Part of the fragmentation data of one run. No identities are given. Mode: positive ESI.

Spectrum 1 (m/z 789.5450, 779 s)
mz,intensity
591.4391,100
536.5492,91
487.2573,87
561.3519,81
759.4811,69
134.0365,67
403.0945,63
765.5142,52
685.4368,48
329.9687,46
364.0560,46
602.4536,46
477.2857,44
498.3059,44
688.9588,44
157.1009,43
721.5115,41
231.1721,39
746.9782,39
444.0930,37
705.4993,37
727.5432,37
413.0106,35
597.1442,35
614.4362,35
353.2170,33
535.3281,33
547.4354,33

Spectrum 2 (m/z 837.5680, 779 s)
mz,intensity
837.5721,100
281.0706,18
675.4890,14
792.4344,12
633.4543,8
775.5730,8
469.3668,7
646.7091,6
594.6833,6
755.2051,6
731.4968,6
287.1165,5
333.2034,5
393.2588,5
452.2346,5
736.9662,5
791.4667,5
177.0471,5
469.1653,5
714.6312,5

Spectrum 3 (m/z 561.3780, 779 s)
mz,intensity
274.0841,100
281.0558,98
389.1963,83
543.4505,74
336.3045,71
147.0065,62
361.2461,59
147.0731,52
126.9793,44
498.4575,44
203.0280,42
501.4511,42
516.4160,41
351.1343,38
529.3760,36
281.0434,35
351.2518,33
318.2288,32
395.2894,32
119.0840,30
193.1174,30
221.0849,30
367.2995,30
416.0356,30
541.4360,30
553.4637,30
321.1432,29
434.2411,29

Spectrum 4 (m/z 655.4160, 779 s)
mz,intensity
349.2628,100
621.5922,83
225.1936,76
611.4268,73
632.4308,73
564.1276,71
159.1191,68
175.1336,68
259.1720,68
157.1214,66
171.0966,61
367.2722,61
576.4399,61
592.8541,61
632.6899,61
109.0976,59
344.2090,59
219.1165,56
450.3636,56
611.4780,56
172.1061,54
59.0519,51
495.1890,51
615.3328,51
240.2027,49
427.4379,46
598.4298,44
619.4557,44

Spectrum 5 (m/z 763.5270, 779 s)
mz,intensity
763.5354,100
702.0518,15
227.1326,12
741.9311,9
620.7327,6
701.4669,6
238.1752,6
464.2983,6
270.1078,5
277.1827,5
746.3992,5
104.0822,5
558.8835,5
618.4026,5
707.5950,5
325.1779,5
391.9515,5
564.3943,5
637.3885,5
473.2261,4
623.5482,4
655.4938,4
717.4581,4
745.4228,4
341.1197,4
367.0706,4
405.2428,4
491.3879,4

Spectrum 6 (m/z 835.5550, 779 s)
mz,intensity
835.5643,100
283.0565,10
792.6778,6
521.2566,4
607.4379,4
555.3656,4
592.3740,3
207.1309,3
754.4252,3
267.1651,3
653.3392,3
686.3386,3
701.3604,3
294.8467,2
91.0547,2
779.1947,2
791.4196,2
795.0544,2
280.2059,2
508.1139,2
776.4722,2
283.2096,2
295.1064,2
754.5692,2
767.4828,2
778.6084,2
713.1459,2
772.4428,2

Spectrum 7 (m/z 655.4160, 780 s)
mz,intensity
117.0912,100
227.1351,98
476.3544,87
175.1315,75
591.6456,75
557.4656,65
617.4869,63
617.4698,62
425.2952,60
535.2654,56
649.8659,54
115.0715,52
573.4030,52
614.2673,50
615.4987,50
620.4117,50
376.2118,48
233.1685,46
321.1949,46
582.2551,46
593.4309,46
619.4786,46
355.2542,44
653.6021,42
177.1152,40
397.2417,40
454.3191,40
595.0427,40

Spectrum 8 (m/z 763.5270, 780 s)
mz,intensity
763.5187,100
372.0977,20
735.4619,16
547.7919,16
631.4344,14
463.2890,13
559.3682,11
253.1598,8
746.6303,8
729.5145,8
647.4517,7
649.5522,7
507.0735,7
149.0986,7
517.3898,6
603.4656,6
727.5129,6
96.0821,6
329.2180,6
497.3373,6
560.5255,6
702.4789,6
358.2695,5
416.0289,5
433.0388,5
589.4768,5
705.9240,5
722.9592,5

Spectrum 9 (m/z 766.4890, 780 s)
mz,intensity
766.4933,100
513.3904,71
495.3784,47
495.3081,42
512.3731,39
257.1516,35
566.0881,27
757.5616,26
161.0175,25
306.0954,24
590.5247,24
603.3480,24
721.7535,24
140.0727,22
317.1062,22
403.2764,22
580.4781,22
175.1367,21
685.2652,21
198.9780,20
266.1730,20
504.3260,20
681.5283,20
693.3729,20
706.9254,20

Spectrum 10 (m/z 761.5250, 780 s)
mz,intensity
761.5168,100
443.2767,16
432.8746,15
384.3276,10
704.4590,8
617.5115,8
473.2736,8
204.1440,7
753.0403,7
133.9876,6
313.1956,6
244.1573,6
409.1899,6
428.4221,6
449.1724,6
591.5115,6
389.2391,6
407.3024,5
489.3300,5
613.5538,5
681.5256,5
713.4880,5
131.0655,5
603.3532,5
644.4185,5
196.1272,5
210.1480,5
219.1680,5

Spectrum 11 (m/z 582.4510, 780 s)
mz,intensity
224.1665,100
124.0746,16
565.4705,15
564.4633,13
565.4886,13
94.0487,11
483.8415,10
89.0596,7
271.1696,7
341.0213,6
298.2048,6
341.3112,6
565.4448,6
367.3960,6
408.2351,6
125.0796,6
299.1987,5
554.3403,5
83.0890,5
564.4769,5
547.4647,5
536.3033,5
337.1485,5
382.9366,5
547.4221,5
193.0961,4
197.1717,4
163.1401,4

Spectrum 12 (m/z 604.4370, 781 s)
mz,intensity
264.1602,100
587.4915,98
209.0217,71
293.1766,66
266.1572,57
544.4529,57
203.1915,54
415.2276,52
225.8831,51
375.2645,51

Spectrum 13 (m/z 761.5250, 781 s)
mz,intensity
761.5356,100
115.0810,8
669.4563,7
460.2977,6
653.4397,5
715.4576,5
675.4852,5
735.4805,5
331.2084,4
605.4374,4
184.0665,4
315.0002,4
658.9294,4
561.4172,4
371.2320,3
658.4875,3
263.1828,3
288.1534,3
479.3255,3
561.2719,3
383.2652,3
625.4016,3
629.5389,3
745.3062,3
518.4294,3
741.7925,3
181.1322,3
235.1973,3

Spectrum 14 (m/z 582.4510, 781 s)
mz,intensity
224.1698,100
564.4618,26
196.1760,21
555.3501,19
225.1693,17
143.1010,17
341.2997,15
124.0849,14
124.0730,13
99.0813,13
298.1978,12
242.1738,11
377.3503,11
565.4495,10
142.0929,10
541.4388,9
545.3816,9
285.1780,8
541.3732,8
299.2119,8
125.0584,7
354.0861,7
178.1649,7
315.1306,7
501.3783,7
516.1811,7
482.3888,6
543.3589,6

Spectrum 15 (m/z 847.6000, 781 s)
mz,intensity
847.5908,100
208.1034,10
480.3032,9
831.6058,8
734.5840,7
789.5772,7
838.5098,7
557.2897,6
596.4848,6
575.2261,6
278.1625,5
763.5366,4
96.0774,4
469.3442,4
646.4249,4
767.0539,4
242.1823,4
788.3501,4
519.3523,4
577.7064,4
601.5068,4
154.0327,4
718.5198,4
748.5151,4

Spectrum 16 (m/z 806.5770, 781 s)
mz,intensity
806.5803,100
228.1447,15
764.9691,14
524.7983,13
493.3878,11
653.3538,11
485.3482,9
580.4539,9
678.7354,9
775.4912,9
295.1567,8
765.3522,8
661.1892,8
535.3461,7
464.2766,7
724.9341,7
528.2729,6
624.6797,6
789.4810,6
331.2754,6
482.3165,6
533.6234,6
633.4426,6
462.2040,6
698.9550,6
757.0062,6
762.1603,6

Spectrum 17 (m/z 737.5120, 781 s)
mz,intensity
737.5207,100
540.4493,28
262.8439,17
720.5487,17
617.4271,15
337.2883,14
449.3437,13
535.3055,8
198.1468,7
193.1241,7
529.4199,7
500.3334,6
634.9404,6
124.0717,6
247.1640,6
279.1550,6
349.1588,6
512.4073,6
668.4874,6
210.1126,5
239.2268,5
383.2439,5
122.1137,5
267.0995,5
123.1113,5
219.1483,5
289.1748,5
635.4669,5

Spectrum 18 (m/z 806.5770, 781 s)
mz,intensity
806.5757,100
132.0422,14
602.9465,11
326.9032,10
267.1570,9
640.4659,9
744.4977,9
550.4425,9
761.5281,8
238.1903,8
790.4801,8
465.3240,7
565.0318,7
454.3450,7
570.3627,7
679.4667,7
789.5732,7
353.2222,7
585.5244,7
763.9951,7
539.4716,6
618.9890,6
252.1560,6
291.2353,6
437.1894,6
523.3030,6
630.2469,6

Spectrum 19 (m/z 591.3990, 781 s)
mz,intensity
251.1361,100
252.2346,88
180.1460,72
166.1327,60
259.1252,54
525.1049,54
564.5369,52
364.3193,50
415.3631,48
467.9563,46
181.0399,44
550.3616,44
298.2427,42
344.2751,42
534.4542,42
587.5189,42
249.1474,40
280.2304,40
315.1600,40
340.7102,40
503.4135,40
253.1501,38
165.1591,36
289.0838,36
333.1461,36
509.4237,36
551.2875,36
574.3490,36

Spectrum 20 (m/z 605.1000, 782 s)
mz,intensity
569.4797,100
389.2617,88
331.3499,84
437.2264,82
227.1345,71
547.0244,63
351.2204,57
235.1730,51
314.3013,51
461.2326,51
229.0721,45
341.3029,45
561.3966,45
143.0706,43
433.3699,43
104.1066,41
479.1582,41
516.7756,41
537.4050,41
593.8921,41
103.0412,39
293.1761,39
402.3206,39
420.2478,39
421.4713,39
542.9644,39
313.2789,39
313.2686,38

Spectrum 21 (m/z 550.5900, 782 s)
mz,intensity
408.2479,100
465.0870,76
506.4476,60
508.4183,45
465.3289,39
310.2201,36
533.3771,34
296.2620,32
406.2406,32
481.1890,29
292.9896,27
282.2854,26
534.3424,26
451.9251,25
257.2553,22
398.6620,22
495.2738,21
533.4606,21
224.1758,20
457.2541,20
165.1188,19
208.1179,19
242.1765,19
253.2597,19
298.3475,19

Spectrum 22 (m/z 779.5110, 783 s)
mz,intensity
779.5209,100
360.2313,14
360.2467,7
462.4420,6
749.5554,6
255.1175,5
302.2113,5
523.3349,5
383.2017,5
481.3191,5
351.2954,4
225.0784,4
481.3004,4
716.5969,4
761.6193,4
209.1128,4
407.0846,4
478.2883,4
497.3694,4
565.3914,4
699.5896,4
716.4774,4

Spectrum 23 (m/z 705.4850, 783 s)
mz,intensity
440.2822,100
449.2091,100
311.1487,94
234.1751,91
665.4324,76
333.2763,73
649.5088,73
669.4276,70
637.4919,67
647.4190,67
102.0660,64
317.2209,64
401.1577,64
463.3720,64
617.4224,64
234.1458,61
491.4074,61
226.9506,58
269.1923,55
314.1649,55
359.2876,55
592.5050,55
660.3832,55
665.4580,55

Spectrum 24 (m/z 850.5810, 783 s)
mz,intensity
850.5891,100
257.0605,40
448.3110,28
213.1152,26
728.9535,26
186.1143,25
790.0458,24
823.5225,23
371.1135,22
523.3443,22
829.0320,22
320.3585,20
348.2523,19
733.4962,19
752.5565,19
823.5446,19
324.2430,18
680.5901,18
822.5211,18
767.4883,17
805.1685,17
119.0649,16
219.1760,16
324.1554,16
491.3735,16
556.5010,16
791.4240,16

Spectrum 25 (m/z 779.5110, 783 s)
mz,intensity
605.5101,100
694.4979,89
590.3447,51
111.0480,50
644.4057,49
679.5412,47
433.2061,43
576.4088,39
743.4904,39
552.2073,33
694.1586,33
305.1411,31
453.7191,31
486.4287,31
513.1940,31
438.1554,29
467.3073,29
605.4390,29
156.1080,28
228.1327,28
231.1198,28
241.1083,28
389.2083,28
492.4680,28
595.3345,28
717.3499,28
373.1013,26
635.5402,26

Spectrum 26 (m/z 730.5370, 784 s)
mz,intensity
411.2404,100
695.5156,97
429.2501,77
696.5023,35
695.5458,24
241.1492,24
526.4328,23
430.2617,23
241.1363,22
227.1290,19
512.4187,19
412.2498,19
497.3891,18
511.3906,16
673.5630,16
539.4385,14
525.4063,13
411.2146,11
520.4557,11
511.4167,11
303.0646,9
429.2755,9
457.2895,9
658.5161,8
337.2136,8
195.0049,8
351.2368,8
586.3619,7

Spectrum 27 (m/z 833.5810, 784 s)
mz,intensity
833.5765,100
356.0820,23
355.0715,11
761.6226,8
357.0646,7
356.0627,7
788.4454,6
221.0994,5
296.1062,4
369.1309,4
782.0867,4
148.0634,4
701.5139,3
531.3793,3
109.0305,3
429.0841,3
690.5358,3
353.1317,3
387.3267,3
505.1032,3
148.9568,3
369.3692,3
287.0967,3
691.3507,2
222.0769,2
282.0580,2
342.0074,2
417.7216,2

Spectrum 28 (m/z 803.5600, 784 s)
mz,intensity
803.5574,100
785.6239,4
636.3458,4
427.7928,4
758.6770,3
387.1641,3
707.3129,3
414.1245,3
719.5058,3
616.4971,3
505.3459,3
117.0959,3
117.0878,2
263.1274,2
393.2906,2
596.9308,2
163.1480,2
312.1441,2
367.3466,2
425.2685,2
617.4456,2
714.4407,2
785.4485,2
719.1323,2
233.1747,2
427.2589,2
786.6841,2

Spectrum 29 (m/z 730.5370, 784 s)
mz,intensity
411.2426,100
695.5080,75
429.2468,65
730.5314,50
525.4076,33
241.1474,28
227.1329,26
411.2570,26
512.4095,20
511.4016,19
696.5172,16
525.4348,14
429.2776,12
412.2474,11
511.4240,9
497.3986,8
227.1231,8
430.2614,7
255.1695,7
433.3145,7
412.2634,7
213.1136,7
497.3586,6
667.4819,6
199.1269,6
271.7192,5
139.0991,5
539.4350,5

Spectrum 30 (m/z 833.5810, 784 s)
mz,intensity
833.5814,100
355.0706,13
221.0871,5
213.1225,4
175.1340,4
729.5732,4
771.5225,3
514.5177,3
773.7465,2
74.0975,2
222.0816,2
506.1089,2
193.0768,2
580.1734,2
357.0359,2
390.2599,2
357.0690,2
365.1872,2
532.3045,2
369.1209,2
430.0808,2
816.5665,2
157.1227,2
360.8986,2
519.4412,2
789.4879,2
793.4233,2
231.0715,2

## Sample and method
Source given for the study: cover crops
Preparation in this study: Root exudates analyzed by UPLC coupled to Xevo G2-XS Q-TOF mass spectrometer in fast DDA mode.
Material: root exudate
Project: CoverCrop RootExudates LCMS/MS DDA
MassIVE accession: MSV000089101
